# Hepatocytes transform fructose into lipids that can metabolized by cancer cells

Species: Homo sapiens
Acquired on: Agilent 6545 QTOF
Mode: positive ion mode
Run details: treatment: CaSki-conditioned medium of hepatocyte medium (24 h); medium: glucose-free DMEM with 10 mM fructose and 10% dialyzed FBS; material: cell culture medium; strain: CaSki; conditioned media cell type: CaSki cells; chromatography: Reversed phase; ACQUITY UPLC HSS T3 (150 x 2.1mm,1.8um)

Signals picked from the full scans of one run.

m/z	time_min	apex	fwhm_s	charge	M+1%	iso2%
265.1	1.37	9.0e2	6	1	27	-
210.2	1.37	7.9e2	5	-	-	-
280.1	1.38	1.3e4	2	1	8	-
221.0	1.38	2.7e3	2	-	-	-
219.1	1.38	1.6e3	2	-	-	-
194.1	1.38	1.5e3	4	-	-	-
214.1	1.38	1.5e3	2	-	-	-
197.1	1.38	1.0e3	4	-	-	-
210.1	1.39	2.9e3	3	-	-	-
164.0	1.39	1.9e3	4	-	-	-
569.3	1.39	1.7e3	5	1	30	-
217.0	1.39	8.6e2	5	-	-	-
525.3	1.40	3.7e3	5	1	10	-
226.0	1.40	1.4e3	4	-	-	-
219.1	1.40	1.2e3	5	-	-	-
467.2	1.40	8.4e2	5	-	-	-
162.1	1.41	5.3e3	4	1	8	11
520.3	1.41	4.2e3	7	1	32	9
564.4	1.41	2.6e3	7	-	-	-
613.3	1.41	1.2e3	5	1	24	-
195.1	1.41	1.2e3	7	-	-	-
155.1	1.41	1.1e3	9	-	-	-
298.0	1.41	1.0e3	3	-	-	-
151.1	1.41	8.0e2	8	-	-	-
393.2	1.41	1.3e4	5	1	17	-
437.2	1.41	9.0e3	5	1	19	5
476.3	1.41	6.3e3	7	1	23	-
481.3	1.41	5.4e3	4	1	28	7
227.0	1.41	3.2e3	3	-	-	-
200.0	1.41	1.1e3	5	-	-	-
423.2	1.41	9.9e2	5	-	-	-
526.3	1.41	9.5e2	5	-	-	-
150.1	1.41	8.5e2	7	-	-	-
249.1	1.41	8.3e2	4	-	-	-
176.1	1.42	1.7e4	4	1	7	-
349.2	1.42	1.7e4	5	1	15	3
210.1	1.42	5.0e3	3	1	11	-
312.0	1.42	2.5e3	3	-	-	-
183.1	1.42	1.5e3	4	-	-	-
379.2	1.42	1.1e3	5	-	-	-
